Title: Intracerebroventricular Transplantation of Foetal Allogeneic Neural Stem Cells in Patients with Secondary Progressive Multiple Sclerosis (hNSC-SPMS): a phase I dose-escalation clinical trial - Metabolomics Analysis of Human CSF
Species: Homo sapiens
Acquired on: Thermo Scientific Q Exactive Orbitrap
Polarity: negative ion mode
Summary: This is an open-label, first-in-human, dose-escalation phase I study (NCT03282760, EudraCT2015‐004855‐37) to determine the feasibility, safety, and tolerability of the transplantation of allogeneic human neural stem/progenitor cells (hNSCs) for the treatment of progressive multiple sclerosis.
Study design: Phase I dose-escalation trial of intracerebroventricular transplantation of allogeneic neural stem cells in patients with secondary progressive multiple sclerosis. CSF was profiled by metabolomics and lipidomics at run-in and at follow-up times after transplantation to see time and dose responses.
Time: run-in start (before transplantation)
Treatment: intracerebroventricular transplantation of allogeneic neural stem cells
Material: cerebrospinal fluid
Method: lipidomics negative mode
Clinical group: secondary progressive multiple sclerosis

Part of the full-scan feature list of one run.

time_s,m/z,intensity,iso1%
3,300.1469,7.8e3,-
3,159.9383,7.3e3,-
4,197.1542,6.8e3,-
5,258.1250,1.2e4,-
5,595.1011,8.7e3,-
5,133.0760,7.6e3,-
5,196.1167,7.4e3,-
5,595.1219,1.0e4,-
5,324.1933,8.3e3,-
6,193.0726,7.0e3,-
6,267.1468,8.4e3,-
6,344.0390,7.1e3,-
6,174.0013,6.5e3,-
7,242.1511,8.1e3,-
7,215.1400,9.4e3,-
7,239.1040,7.6e3,-
7,271.2283,7.2e3,-
8,134.0461,7.2e3,-
8,316.1781,8.3e3,-
12,572.1128,1.0e5,-
13,645.1315,9.1e4,-
13,200.9447,8.9e4,-
14,282.9489,1.0e5,-
14,194.9851,8.9e4,-
15,748.6435,1.1e5,-
15,286.9452,1.1e5,-
15,576.6811,1.1e5,-
15,320.8841,1.1e5,-
15,424.7115,1.1e5,-
15,506.7143,1.0e5,-
15,370.9452,1.0e5,-
15,772.6869,1.0e5,-
15,770.6901,1.0e5,-
15,714.6464,9.8e4,-
15,570.6892,9.7e4,-
15,666.5579,9.7e4,-
15,436.8018,9.1e4,-
15,508.7115,9.1e4,-
15,554.8279,7.8e4,-
17,818.7799,1.1e5,-
17,554.8038,1.1e5,-
17,630.6451,1.1e5,-
17,450.9516,1.0e5,-
17,740.7723,9.9e4,-
17,456.7689,9.8e4,-
17,794.7345,9.7e4,-
17,324.9222,9.5e4,-
17,842.8246,9.4e4,-
17,498.8419,9.1e4,-
17,354.9116,8.7e4,-
17,424.9862,7.7e4,-
18,818.6977,1.1e5,-
18,314.8103,1.1e5,-
18,704.7764,1.0e5,-
18,520.8054,1.0e5,-
18,266.9634,9.3e4,-
18,430.9698,9.1e4,-
18,391.0720,8.8e4,-
19,624.9398,1.0e5,-
19,706.8598,1.0e5,-
19,588.8584,9.7e4,-
19,163.0604,9.5e4,-
20,650.8984,1.1e5,-
20,486.8915,1.1e5,-
20,378.9561,1.1e5,-
20,592.9399,1.1e5,-
20,878.8805,9.6e4,-
20,385.0086,9.3e4,-
20,624.8827,9.0e4,-
20,732.9013,8.4e4,-
20,512.9724,7.9e4,-
20,473.0746,7.6e4,-
20,542.8784,7.2e4,-
20,249.0470,6.2e4,-
20,594.9757,5.8e4,-
22,984.9271,1.0e5,-
22,619.0204,1.0e5,-
22,730.9315,1.0e5,-
22,985.0103,9.9e4,-
22,674.9429,9.9e4,-
22,706.9684,9.8e4,-
22,320.9972,9.7e4,-
22,209.0040,9.5e4,-
22,510.9358,9.5e4,-
22,524.9962,8.6e4,-
22,836.9495,8.1e4,-
22,860.9970,7.7e4,-
22,224.9336,7.5e4,-
22,331.0004,6.9e4,-
22,926.9680,6.4e4,-
22,606.9163,6.1e4,-
22,812.9397,5.8e4,-
22,688.9193,5.6e4,-
23,508.9647,1.1e5,-
23,598.9552,1.0e5,-
23,762.9621,1.0e5,-
23,754.9763,8.6e4,-
23,630.9606,8.3e4,-
23,360.9901,7.0e4,-
23,844.9650,6.6e4,-
23,712.9639,6.3e4,-
23,402.9170,6.3e4,-
23,724.9852,6.1e4,-
23,548.9573,5.8e4,-
23,156.9900,5.2e4,-
24,396.9717,1.1e5,-
24,227.0410,1.0e5,-
24,426.9615,8.8e4,-
24,478.9750,7.8e4,-
24,516.9520,7.7e4,-
24,204.9702,6.9e4,-
24,434.9488,6.8e4,-
24,642.9816,6.1e4,-
24,236.1402,6.0e4,-
24,314.9691,5.7e4,-
24,206.0930,4.3e4,-
24,162.0664,4.1e4,-
24,231.0904,3.9e4,-
24,132.0556,3.6e4,-
25,529.0380,4.2e4,-
25,227.1011,4.2e4,-
25,262.9553,3.9e4,-
25,232.9654,3.3e4,-
25,600.9710,2.9e4,-
25,249.1358,2.7e4,-
25,463.0125,4.2e4,-
25,552.9994,3.3e4,-
25,146.0237,3.2e4,-
25,249.0232,3.1e4,-
25,328.9430,2.5e4,-
25,545.0153,2.3e4,-
26,447.0351,1.1e5,26
26,145.0972,3.5e4,-
26,255.1076,3.3e4,-
26,282.9581,3.1e4,-
26,242.1761,7.6e4,-
26,284.0303,3.1e4,-
26,237.1243,2.2e4,-
26,237.1357,1.9e4,-
26,543.1198,1.9e4,-
26,245.1050,1.6e4,-
26,149.0710,8.5e4,-
26,299.0065,7.7e4,-
26,190.0979,7.7e4,-
26,222.1245,6.6e4,-
26,173.1036,4.3e4,-
26,210.1243,4.1e4,-
26,262.1561,4.0e4,-
26,205.1090,4.0e4,-
26,191.0933,3.3e4,-
26,232.1091,3.1e4,-
26,275.1517,2.9e4,-
26,152.0819,2.7e4,-
26,171.0668,2.6e4,-
26,159.0668,2.6e4,-
26,278.1512,2.2e4,-
26,302.9169,2.2e4,-
26,258.9843,2.0e4,-
26,151.0390,1.9e4,-
26,147.0667,1.9e4,-
26,259.1203,1.9e4,-
26,134.0349,1.6e4,-
26,173.0825,1.6e4,-
26,166.0613,1.5e4,-
26,292.1671,1.4e4,-
27,212.1036,2.9e4,-
27,133.0396,2.0e4,-
27,226.1196,1.7e4,-
27,175.0617,1.6e4,-
27,381.0096,4.8e4,-
27,285.0264,2.9e4,-
27,252.1354,2.2e4,-
28,217.1091,4.7e4,-
28,219.1249,2.8e4,-
28,247.1201,2.3e4,-
28,337.2364,1.7e4,-
28,259.0830,1.6e4,-
28,176.9801,2.9e4,-
28,192.9580,1.9e4,-
28,187.0870,1.7e4,-
29,279.1719,1.1e4,-
29,171.0768,1.1e4,-
29,246.1249,3.0e4,-
29,258.1359,1.3e4,-
29,272.1409,1.2e4,-
29,179.1183,1.1e4,-
30,239.1401,3.1e4,-
30,227.0937,1.0e4,-
30,351.0163,1.3e4,-
30,200.1287,1.3e4,-
30,256.1204,1.2e4,-
30,186.0666,1.0e4,-
31,225.0617,6.8e4,-
31,150.9879,6.0e4,-
31,204.1139,4.8e4,-
31,207.1245,1.5e4,-
31,138.0186,1.2e4,-
31,209.0667,3.8e4,-
31,165.2611,2.1e4,-
31,223.3756,2.1e4,-
